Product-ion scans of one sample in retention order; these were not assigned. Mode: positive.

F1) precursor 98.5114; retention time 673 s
major	96.0087 87.0026
minor	97.0084 96.0462 95.9865 95.0096 90.9447 89.9632 86.0036 81.9973

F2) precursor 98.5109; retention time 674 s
major	96.0080 87.0022
moderate	97.0080 90.9478
minor	96.9365 96.0626 95.9812 95.0078 88.0023 86.0052 78.9990 77.9968 74.9514

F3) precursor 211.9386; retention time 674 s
major	211.9393 149.0589
moderate	193.9275 188.9262 170.9130 143.9944 106.0347 84.9588
minor	206.9367 204.8215 197.0069 192.9219 190.9670 189.0070 187.9710 184.9243 175.9196 172.9086 168.9678 167.0060 148.9417 147.9426 137.0648 113.9586 105.0326 86.9657

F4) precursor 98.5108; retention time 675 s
major	96.0083 87.0036
moderate	97.0082
minor	91.9054 90.9477 89.9644 88.0077 87.1217 87.0622 86.9559 77.9973

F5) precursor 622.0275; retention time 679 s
major	622.0295
moderate	287.9447
minor	598.1940 585.5715 582.7886 575.7061 574.5106 558.7346 542.6631 538.6248 537.7055 482.7671 460.7670 422.8236 412.6680 384.7666 371.9852 285.9546 268.9823 267.9453 266.9149 245.9267 244.9300 163.0721 149.0606 131.9575 105.0322 86.0286

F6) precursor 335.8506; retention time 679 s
major	330.8441
moderate	334.1082 323.3600 312.8318 311.8283 300.3613 296.8602 290.9015 288.8920 253.0117 250.8792 232.8726 149.0576
minor	335.8465 314.8624 295.3508 290.8673 286.9144 279.8640 277.8823 267.8834 252.9288 242.9277 242.8662 233.8832 192.0027 145.1025 89.0542

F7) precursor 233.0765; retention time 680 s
major	233.0785 211.9420
moderate	209.7795 209.0639 197.0144 193.9303 170.9140 105.0298
minor	230.9005 229.9256 228.9413 218.0679 215.0285 210.9338 210.8152 206.8917 205.9429 193.0159 190.8827 189.9748 189.1077 188.9310 187.9282 185.0686 165.9666 160.9853 152.8976 84.9587

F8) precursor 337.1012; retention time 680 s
major	337.1049
moderate	330.8453
minor	332.8168 328.3566 324.8484 324.3953 321.2021 314.8738 312.8372 311.8255 310.3498 299.8532 296.8627 295.8744 291.8702 288.8799 285.8945 284.9157 280.8860 278.8799 268.8906 258.8609 250.8839 167.0352 159.0034 113.9598 107.0428 98.9824

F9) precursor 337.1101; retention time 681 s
major	330.8440 312.8356
moderate	331.8466 330.7818 329.8722 329.8311 321.3765 317.3500 314.8732 312.6810 311.2380 311.0485 304.3524 295.0492 273.3407 250.8776 249.8904 230.8789 189.0181 172.9875 150.0363 105.0318 98.9827
minor	332.8926 311.3806 301.3662 284.9977 249.9172

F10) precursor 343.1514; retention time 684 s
major	163.0754
moderate	164.0784 105.0323
minor	329.3603 310.9787 307.3551 295.8590 276.9127 149.0457

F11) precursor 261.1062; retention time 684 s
major	261.1084
minor	258.9238 255.9850 249.0458 243.0326 228.9426 225.9169 225.1502 220.9195 202.9572 200.0435 197.0068 181.1210 175.9189 169.8657 159.0975 150.9753 110.9698

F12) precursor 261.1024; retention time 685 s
major	220.9278 211.9456 211.0818 202.8202 192.1451 175.1579

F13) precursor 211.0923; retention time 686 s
major	149.0580 105.0319
minor	205.1362 197.0127 195.1163 193.9307 193.1211 188.9317 170.9126 162.8978 156.8126 151.9715 150.0651 106.8964 98.9817 95.0848 77.0361

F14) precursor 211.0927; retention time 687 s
major	149.0586 105.0327
moderate	193.9248 150.0631
minor	193.8884 186.9564 184.9873 178.9840 155.9786 151.0758 146.9746 125.9877 108.0614 95.0484 90.9462 85.0074 77.0376

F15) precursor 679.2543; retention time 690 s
major	365.1369 337.1031
moderate	366.1417 338.1049
minor	649.7056 640.1488 633.3137 626.6485 618.6525 609.8387 593.2113 555.1349 540.6024 539.8476 511.9390 509.9454 505.8571 500.7633 464.9839 367.1329 341.9101 339.1098 337.0523 291.8020 195.0408 163.0715 150.0621 96.0827

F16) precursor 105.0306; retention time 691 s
major	105.0317
moderate	95.0471 77.0380
minor	103.0544 95.0286

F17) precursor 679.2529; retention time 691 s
major	365.1367 337.1043
moderate	366.1349 338.1170
minor	657.9917 655.9465 640.8866 638.7463 636.1508 600.6910 561.7195 508.9153 493.1598 484.9256 466.7708 445.9264 392.9702 383.0554 367.1345 339.0888 296.8675 237.0391 211.0876 195.0644 185.0839 164.0784 150.0649 105.0425

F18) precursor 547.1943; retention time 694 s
major	337.1048
moderate	526.9911 233.0781
minor	545.3845 543.9589 538.5135 532.1273 477.2627 473.2665 464.1670 460.2867 451.0531 417.0338 412.8291 409.7301 387.8131 384.9205 339.1069 338.1080 325.2764 305.1751 283.0117 245.9369 234.0809 186.9943 149.9833 149.0607 105.0202

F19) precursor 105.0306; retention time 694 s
major	105.0333
moderate	95.0468 77.0369
minor	97.0094 91.9528

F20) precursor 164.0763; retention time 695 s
major	105.0327
moderate	164.0770 154.0204
minor	139.9725 106.0391 84.9595

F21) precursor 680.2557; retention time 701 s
major	365.1393 337.1020
moderate	467.0108 366.1473 338.1037
minor	642.9755 639.8538 639.6992 592.6141 583.7081 547.5177 543.8671 494.7963 493.5308 489.0194 468.7855 437.2889 420.7867 368.1420 367.1411 365.0859 365.0440 364.3638 354.8679 318.0503 243.1026 193.1191 181.1176

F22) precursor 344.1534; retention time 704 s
major	163.0748
moderate	164.0791 105.0318
minor	333.0463 307.0397 304.9724 297.8546 282.8942 199.0669 106.0354 77.0378

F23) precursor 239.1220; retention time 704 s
major	163.0717
moderate	234.9819 211.9387 188.9210 178.9472 164.0766 163.0381 162.9702 105.0334 77.0370
minor	234.9379 228.9988 220.8843 209.0186 206.9308 196.9620 196.9320 177.0707 171.9168 168.9196 166.9810 160.9378 153.9027 152.0952 149.9830 149.0557 127.9613 106.0364

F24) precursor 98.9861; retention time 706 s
major	98.9829
moderate	96.0097 87.0033
minor	83.0842

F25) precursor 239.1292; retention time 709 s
major	163.0745
moderate	213.9475 211.9403 197.0137 164.0758 136.9985 117.0897 105.0321
minor	233.9122 220.9330 216.9143 212.9318 209.0250 208.0500 194.9740 193.9275 182.0763 180.9118 179.0658 171.9330 170.9167 163.0354 156.8953 151.9686 149.0370 106.0347 97.0608 77.0374

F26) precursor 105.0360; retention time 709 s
major	105.0325
moderate	95.0478 77.0361

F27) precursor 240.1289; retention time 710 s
major	163.0741
moderate	229.9464 211.9406 192.9489 192.9154 178.9483 164.0736 141.1246 117.0884 106.0852 105.0318
minor	233.9209 211.9036 205.9292 198.9660 198.0183 194.9099 186.9712 164.0567 146.9801 142.9438 136.9317 123.0456 115.0894

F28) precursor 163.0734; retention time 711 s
major	163.0746 105.0322
minor	128.9352 127.0302 122.0223 121.0655 106.0358 105.9426

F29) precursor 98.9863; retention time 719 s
major	98.9839
moderate	96.0095
minor	91.9466 87.0013 80.9753

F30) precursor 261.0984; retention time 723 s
major	256.9665 256.9342 245.1482 240.0733 202.9567 163.0285 116.9143 105.0318

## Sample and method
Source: Homo sapiens
MS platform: maXis
Preparation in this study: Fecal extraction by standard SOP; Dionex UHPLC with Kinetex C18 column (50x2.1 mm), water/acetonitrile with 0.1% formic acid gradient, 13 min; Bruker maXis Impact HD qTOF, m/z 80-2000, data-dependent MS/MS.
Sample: material: feces
Title: Danone fermentation study
Accession: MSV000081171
